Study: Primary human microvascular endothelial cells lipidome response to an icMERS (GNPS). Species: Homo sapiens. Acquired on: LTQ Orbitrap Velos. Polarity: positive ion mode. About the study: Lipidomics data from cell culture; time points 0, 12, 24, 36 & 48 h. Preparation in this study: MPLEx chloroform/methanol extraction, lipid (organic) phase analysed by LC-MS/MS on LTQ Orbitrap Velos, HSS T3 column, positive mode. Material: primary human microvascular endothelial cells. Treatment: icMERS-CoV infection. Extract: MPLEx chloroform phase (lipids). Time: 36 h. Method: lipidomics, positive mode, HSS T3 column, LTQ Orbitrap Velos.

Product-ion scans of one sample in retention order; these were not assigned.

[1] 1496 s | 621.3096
508.4216:46 509.2992:30 565.2427:999 566.2322:165 602.4792:33 603.5117:67 612.2224:68

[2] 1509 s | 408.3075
220.1826:184 221.1683:802 222.2131:207 248.1958:72 249.1845:280 250.1591:705 266.1923:606 294.2356:136 334.3521:127 350.3410:220 351.3586:71 352.2890:110 362.3206:620 363.3013:147 389.4013:256 390.3701:999 391.3900:199 406.3661:130

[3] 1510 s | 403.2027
123.0797:50 149.0526:42 151.1686:34 189.1893:30 217.2536:78 263.2471:38 281.3278:55 283.2853:36 291.0600:76 300.3181:31 329.2180:68 345.2854:78 347.1371:999 367.4180:42 375.2120:31 384.2979:71 385.3362:628 386.3163:69

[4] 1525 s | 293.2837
95.0853:115 97.0646:60 97.1009:91 107.0853:58 109.1012:173 111.1167:89 121.1011:96 123.1168:192 125.0961:112 135.1170:60 137.1325:93 149.1326:104 151.1481:67 167.1431:158 191.1795:124 195.1745:67 275.2738:126 293.2879:999

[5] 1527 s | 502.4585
251.2083:40 363.3685:460 389.3996:81 390.3789:999

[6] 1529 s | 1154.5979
309.2263:689 503.4321:75 569.3028:72 826.6972:92 909.9214:83 940.7003:143 994.2634:77 1016.0109:78 1027.1176:72 1043.0210:85 1080.7776:89 1091.7231:118 1095.3126:217 1096.8135:117 1115.8340:101 1118.9015:82 1136.9077:254 1137.8547:999

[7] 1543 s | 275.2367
95.1220:46 109.1245:68 111.0836:202 123.0578:389 135.1294:45 137.1130:50 149.0902:138 151.1006:135 163.1419:56 165.1339:327 175.2161:43 177.1921:76 179.1679:66 193.1808:96 201.1654:184 205.1621:76 219.1294:118 257.2157:999

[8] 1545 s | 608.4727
309.3415:282 590.8162:119 591.5139:999

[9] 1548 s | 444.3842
90.9951:153 109.1011:273 137.9721:151 158.0791:151 187.1468:162 255.1339:160 260.1222:158 284.7538:167 290.9931:187 293.0658:169 300.3269:482 387.2059:169 388.2107:999 424.4839:172 426.3412:284 426.4331:407

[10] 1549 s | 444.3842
149.1173:59 223.2357:175 224.1686:126 257.3143:67 285.3333:92 300.3104:202 318.2755:76 360.3510:63 381.2759:81 386.3776:93 387.3490:110 388.3312:430 399.4268:72 409.4049:97 425.4863:126 426.3810:999 427.3056:608 435.8805:126

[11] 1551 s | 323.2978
123.1195:102 137.1184:119 151.1425:110 165.1797:96 169.1108:143 179.2322:105 183.1501:129 193.1797:111 197.1416:175 211.1497:157 225.1696:183 239.2143:245 249.2354:152 253.1660:150 267.1844:118 277.3035:408 287.2746:134 305.2760:999

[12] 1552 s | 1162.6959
300.3176:102 361.3036:105 692.5825:150 717.5249:112 768.7225:100 841.7104:106 856.4983:124 872.8971:116 877.6289:364 878.8365:187 903.2996:111 992.8041:97 1027.7936:194 1086.6979:151 1124.7206:204 1126.9326:604 1144.9004:645 1145.8367:999

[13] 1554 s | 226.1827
163.1759:48 173.1718:352 191.1715:340 208.1927:999 209.1884:553

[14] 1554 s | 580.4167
291.1943:70 375.2518:52 376.2596:151 412.2957:115 440.2906:289 496.3536:999 524.3482:184 562.3994:38 580.4109:225

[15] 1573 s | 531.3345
202.1728:30 393.4095:31 417.3590:54 419.2910:999 433.1859:32 441.3464:38 471.4810:46 473.4224:151 474.4596:56 475.3808:693 495.4980:65 512.5220:122 513.4592:592 514.4015:96

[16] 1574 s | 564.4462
309.3068:206 546.7725:135 547.4917:999

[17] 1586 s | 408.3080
220.2155:144 221.1920:648 222.2296:232 249.2800:243 250.2204:802 266.2070:681 294.1700:89 334.4090:100 350.3888:101 351.3606:105 352.3846:85 362.3141:537 363.3300:115 372.3923:115 389.3489:290 390.4025:999 391.3841:212 406.3443:111

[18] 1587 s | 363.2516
99.0900:343 123.1538:121 135.0804:94 137.1144:82 149.0194:270 151.1438:121 165.1883:86 195.1160:83 237.2750:135 247.0899:757 251.1629:499 265.1949:157 279.3384:85 293.1673:87 307.2032:415 321.3809:128 327.3605:130 345.3473:999

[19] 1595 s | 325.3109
95.0853:316 97.1009:211 109.1011:447 111.0803:92 111.1168:183 121.1012:159 123.1169:411 125.0961:92 129.0910:107 135.1169:134 137.1326:187 139.1116:85 149.1326:205 151.1483:139 163.1481:133 289.2895:108 307.2993:105 325.3074:999

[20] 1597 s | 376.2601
99.1095:50 110.1146:77 149.1043:43 157.1887:54 167.0887:50 207.1136:68 236.2813:254 250.1439:422 277.2853:60 278.1905:44 292.3629:56 293.2855:165 302.3612:80 313.3840:72 320.2192:61 340.3141:74 358.3334:999 359.2294:309

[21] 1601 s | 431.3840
123.0996:77 149.0801:70 163.1536:121 173.0923:287 191.1509:98 209.1462:142 226.1475:81 227.0833:88 228.1714:300 244.1289:999 245.1791:93 311.2993:161 312.2845:165 343.2080:66 375.2373:158 413.3196:506 414.3140:85 431.3892:231

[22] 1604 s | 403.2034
137.1484:37 149.1785:64 151.1899:46 165.1599:40 189.0764:39 217.1060:193 235.2301:46 281.2845:39 283.1813:39 291.2527:65 300.3459:44 329.2393:67 345.3939:58 347.1441:999 357.3740:72 367.3272:96 385.3317:927 386.3021:60

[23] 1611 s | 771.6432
244.2536:81 309.2291:78 433.1718:74 453.3279:75 577.3486:77 599.4424:87 601.5039:81 639.8751:90 673.6790:83 692.7126:215 713.6364:239 735.7059:95 736.5501:999 739.7010:141 753.6210:727 754.6190:505 759.6015:110 762.9179:199

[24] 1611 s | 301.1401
135.0811:9 140.1428:7 149.0591:5 217.1218:8 217.1606:9 240.2318:16 245.0797:6 270.2797:19 271.2845:7 282.3156:13 301.1411:999

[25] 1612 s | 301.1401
149.1798:116 175.1565:95 179.2086:124 201.1844:81 203.2064:114 227.2799:78 231.2491:184 239.2242:145 240.2768:135 241.2605:117 242.2344:76 243.2395:98 245.2543:325 255.2238:128 257.2557:200 259.1857:152 283.2449:999 284.2469:673

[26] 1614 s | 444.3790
218.0979:114 224.1684:113 228.1634:96 237.0986:85 257.2939:146 271.3420:81 300.3224:239 315.1576:74 318.3353:153 332.2035:73 345.4134:150 371.4548:255 381.2092:107 388.2483:260 398.4061:106 399.3739:113 426.3525:660 427.3564:999

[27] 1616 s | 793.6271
250.1496:195 266.2263:116 362.3588:143 408.3007:999 603.8360:123 606.7949:144 607.6382:188 608.7224:697 721.6613:168 733.6859:286 735.6577:395 757.7480:170 758.6245:187 771.6989:117 775.7971:973 776.6365:579 779.4355:133 785.0290:183

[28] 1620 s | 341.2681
85.1146:79 113.0347:31 117.0705:126 123.1607:37 151.1946:35 229.1062:183 239.2841:57 243.1948:34 267.2175:430 281.2648:105 285.2898:198 295.1592:30 296.3445:97 299.2681:273 311.3066:34 323.3329:999

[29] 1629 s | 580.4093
496.3804:999 497.3782:80 524.3730:106 525.2208:80 562.4529:138 563.4680:38

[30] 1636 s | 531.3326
220.0956:36 249.2043:42 250.1724:34 377.3550:66 404.4498:38 418.4100:36 419.3456:999 446.4994:179 457.3791:65 471.3307:49 472.9732:47 475.2853:731 487.4913:44 495.4754:74 501.5225:40 512.5673:98 513.5049:631 514.4719:113

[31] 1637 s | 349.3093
109.1070:43 112.1451:36 123.1085:61 152.1751:35 181.1477:52 192.1366:53 223.1727:71 224.1722:46 234.2740:51 248.3044:46 293.2153:62 294.3382:91 320.2770:46 333.3582:999

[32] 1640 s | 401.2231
149.0596:10 289.0983:20 311.2945:182 312.2980:45 345.1615:304 401.2238:999

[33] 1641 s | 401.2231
279.3300:31 311.3084:599 345.1587:999 346.1793:36 355.4037:31 365.3253:42 382.4044:74 383.3120:317 384.3366:83

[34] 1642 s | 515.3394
123.0806:33 123.1167:32 135.0798:35 288.2332:40 347.1413:90 385.1913:35 403.2036:246 441.2554:395 443.3605:44 459.2661:999 497.3199:32

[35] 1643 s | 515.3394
403.3878:71 441.3463:210 443.4937:33 457.5097:33 458.4817:33 459.3329:999 471.4098:70 496.5891:108 497.4746:353 498.2910:81

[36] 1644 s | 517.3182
123.1170:606 137.0963:427 149.0597:380 198.0825:307 216.0051:342 221.8766:357 440.4534:322 461.2722:999 499.4178:385

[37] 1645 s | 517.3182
235.2060:52 249.1833:142 363.4479:48 377.3017:66 387.3419:60 391.3032:78 405.4189:74 443.4987:77 444.4006:50 457.4401:110 459.5327:186 460.4465:103 461.3665:341 475.5487:57 481.3820:132 498.5394:159 499.4915:999 500.3307:168

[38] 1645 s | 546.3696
123.1172:211 133.0675:171 135.0814:181 165.0905:223 177.0897:181 180.8559:156 195.0627:141 272.3366:158 281.2443:189 314.7630:161 391.3534:999 403.2028:592 487.2797:253 499.2321:164 510.8142:173

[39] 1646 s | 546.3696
309.3191:89 391.4439:155 434.4844:63 459.3220:182 473.5420:59 483.3351:72 486.3603:152 487.3357:88 488.3980:121 489.3972:57 490.4050:100 501.5627:65 510.4755:132 511.4454:276 514.4294:68 527.4141:309 528.5054:999 529.3839:898

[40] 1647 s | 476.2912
261.1537:30 291.1474:113 363.3544:49 364.3377:34 385.3152:34 417.3965:49 419.3209:70 420.2203:141 441.3947:55 457.3864:99 458.5449:315 459.3078:999

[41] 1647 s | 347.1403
201.1275:27 202.1310:49 291.0784:661 347.1408:999

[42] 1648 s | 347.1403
123.1256:51 151.1285:32 153.1594:30 202.1208:60 203.2276:38 235.1194:31 263.2922:31 277.2818:41 291.0359:999 292.0032:31 301.3256:37 329.3719:300

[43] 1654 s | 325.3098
95.0854:109 97.1011:106 109.1012:174 111.1167:91 121.1012:62 123.1169:154 125.1326:53 129.0914:46 135.0807:57 135.1171:52 137.1326:88 149.1324:71 151.1480:65 163.1487:65 165.1637:60 289.2892:103 307.2999:123 325.3071:999

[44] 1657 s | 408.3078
183.0910:146 220.1805:134 221.1640:254 222.2292:98 249.2010:100 250.2582:288 266.2440:174 268.3027:108 278.1944:88 295.1027:378 296.0930:694 350.4132:101 352.2878:110 362.3775:256 372.3584:104 389.4312:253 390.3597:999 391.3759:205

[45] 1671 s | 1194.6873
309.1924:150 381.7609:251 682.5983:177 686.1654:294 987.7932:302 1003.7339:146 1052.8546:150 1062.6196:204 1074.3662:180 1120.2949:160 1131.7852:156 1146.4950:278 1149.8240:166 1151.3041:148 1158.9749:191 1159.8035:152 1176.9648:999 1177.7817:530

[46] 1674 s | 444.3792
90.8799:160 109.1019:238 119.9166:160 201.2176:207 296.3295:287 300.3262:542 302.2863:189 311.2935:999 358.2567:177 377.4666:172 378.8900:169 388.2114:228 426.3391:348 426.4244:382 427.3384:713

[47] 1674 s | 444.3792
223.1745:109 224.2498:102 248.1012:50 302.3631:42 311.3392:241 318.2556:133 325.3246:48 345.3792:47 371.3902:125 384.4677:66 385.3995:46 386.4215:166 388.3321:296 409.4677:83 412.4061:49 426.4329:999 427.3657:609 428.3424:46

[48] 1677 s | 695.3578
102.1276:999 184.0730:46 311.2947:159 312.2979:138

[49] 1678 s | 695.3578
311.2726:257 423.2726:76 563.4460:80 583.4854:86 593.5771:145 594.5482:312 597.7142:75 607.6081:111 621.5164:106 635.4907:188 637.4637:266 639.5073:160 649.1857:95 659.5324:72 660.6837:113 677.6230:999 678.6717:847 687.0479:103

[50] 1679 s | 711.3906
90.9243:161 102.1278:313 118.1219:282 122.0911:145 141.9075:150 177.1271:178 195.0967:163 255.1230:172 256.9544:158 322.0426:194 362.6687:159 539.1953:176 543.1892:392 599.2509:814 625.1007:147 653.3382:926 655.3158:999 663.7356:172

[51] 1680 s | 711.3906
384.4264:119 533.7358:124 599.3383:266 613.3250:116 623.4956:207 637.5089:198 651.5612:326 652.6465:113 653.4539:801 655.3594:771 672.7728:107 674.8412:209 675.7310:137 676.6077:115 692.8024:172 693.6605:999 694.5451:330 703.3018:134

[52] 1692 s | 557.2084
183.1408:113 340.0185:92 538.4895:111 540.0315:999

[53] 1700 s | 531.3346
95.0854:34 109.1011:41 123.0811:38 123.1167:39 140.1071:210 204.1021:39 249.2331:50 250.1776:53 265.1771:111 309.1614:40 322.3112:41 377.3016:104 404.2759:83 419.1965:71 419.3004:999 446.3616:103 473.3987:32 475.2609:285

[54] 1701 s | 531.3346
221.2143:41 249.2486:57 377.3767:56 404.3783:34 405.3473:37 419.3217:999 431.3248:34 446.4077:138 457.2880:41 471.4226:44 473.4517:104 474.5728:36 475.2546:605 495.4806:43 496.4075:49 512.4728:58 513.4503:535 514.5110:74

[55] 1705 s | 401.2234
233.1566:41 275.2028:43 311.2939:198 327.2852:31 345.1973:999 346.2217:49 355.3899:32 365.3304:32 382.4410:117 383.3508:351 384.3990:68

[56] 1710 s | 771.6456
244.0447:169 285.0641:113 417.2628:102 418.2292:87 473.3544:695 474.2573:999 493.5067:87 505.5169:96 656.4554:96 659.6022:120 697.5136:84 712.5514:82 713.5593:233 729.3370:82 735.7066:82 739.7401:122 753.5518:508 754.6511:275

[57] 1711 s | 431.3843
95.0883:67 149.1645:63 163.1505:169 173.1251:241 175.1896:70 181.1819:111 191.1610:89 193.1929:132 198.1732:119 209.1852:143 226.2163:105 227.1433:175 228.2362:722 244.2013:999 245.2001:63 375.2599:208 413.4018:349 414.3420:65

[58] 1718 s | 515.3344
347.1409:172 403.2038:999 459.2664:473 515.3286:66

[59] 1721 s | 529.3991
283.1959:67 323.2516:54 399.0945:57 403.4239:47 441.3691:55 450.4234:42 455.3384:128 469.4200:56 471.4300:92 473.3613:445 484.4166:55 485.3289:59 493.7189:46 494.5692:102 511.3389:999 512.3407:282 520.4910:102 529.4009:561

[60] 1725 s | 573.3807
202.0454:225 203.2289:128 204.1452:125 461.3938:183 485.4232:222 497.4379:143 499.4008:97 513.6024:127 515.5071:233 517.3397:166 527.4743:102 529.4378:88 537.4136:91 554.5121:368 555.4991:999 556.5090:186 563.9203:228 564.5786:318

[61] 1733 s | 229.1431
99.1214:69 115.1346:49 117.0507:47 123.1455:121 136.1764:39 141.1037:33 169.2091:105 173.1152:119 176.2294:219 181.1639:90 183.1520:105 193.0884:117 194.1538:683 211.1685:691 212.2540:999 224.7480:42

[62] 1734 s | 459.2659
291.0786:65 347.1406:454 402.2268:116 403.2013:999 459.2622:144

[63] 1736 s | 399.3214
99.0801:180 109.1007:56 123.1174:48 138.1286:66 143.0107:65 149.0601:106 183.1745:720 184.1781:243 199.0730:440 231.1401:50 273.1852:51 287.2007:46 299.1616:81 343.2616:84 356.3789:117 380.3872:104 381.3232:100 381.3917:999

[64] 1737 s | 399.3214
183.2367:91 184.2191:64 199.1219:58 231.2837:47 255.2232:65 273.3037:35 287.2249:41 299.1653:572 311.3225:37 329.3452:42 339.2696:60 342.2843:35 343.3932:216 353.4090:50 354.4096:42 363.3785:52 381.3596:999 382.3480:229

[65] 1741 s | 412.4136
349.4037:32 352.3482:43 355.2796:35 356.2932:164 357.2990:43 377.4353:35 394.4679:287 395.3661:999

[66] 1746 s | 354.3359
294.2735:62 299.2292:38 309.3372:120 319.3541:81 326.3748:210 336.3647:999 337.2880:121

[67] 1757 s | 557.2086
183.2372:113 340.1153:93 497.2583:35 501.4335:53 521.4017:32 522.5456:32 538.4780:129 540.0070:999 549.1077:33

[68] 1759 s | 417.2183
305.0615:38 319.0786:63 361.1471:999 363.1864:135 375.1765:102 399.2531:129

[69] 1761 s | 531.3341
419.3309:113 446.4538:54 473.4343:69 474.4844:93 475.2952:999 513.4677:285 514.4662:41

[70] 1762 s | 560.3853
227.1661:265 228.2369:96 309.3270:49 421.3725:63 448.4350:85 473.4053:48 515.2983:999 525.4280:37 541.4814:45 542.4687:154 543.3896:130 551.5300:45

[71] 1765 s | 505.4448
109.1012:30 123.1168:27 127.0726:28 140.1071:77 239.1982:85 281.1959:546 351.3230:245 393.3212:612 433.4006:39 490.4230:23 505.4463:999

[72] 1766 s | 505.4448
281.2076:286 351.3894:55 393.3382:999 394.3843:62 487.4729:267 488.3838:99 497.0830:137

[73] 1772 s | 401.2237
175.1295:55 203.2011:37 217.2174:48 219.1462:33 247.1555:35 253.2372:32 257.2729:101 271.2126:49 275.2519:34 289.1740:33 311.3797:48 345.1558:616 355.2926:70 365.2915:431 383.3088:999 384.2858:52

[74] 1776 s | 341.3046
81.0593:230 95.0799:386 97.0763:381 109.1035:298 111.0144:204 123.1222:293 137.0879:193 151.1622:104 155.1365:66 187.2262:61 228.2061:271 249.2867:163 267.2365:675 285.2463:999 305.3447:77 313.3063:109 323.3037:641 341.3089:721
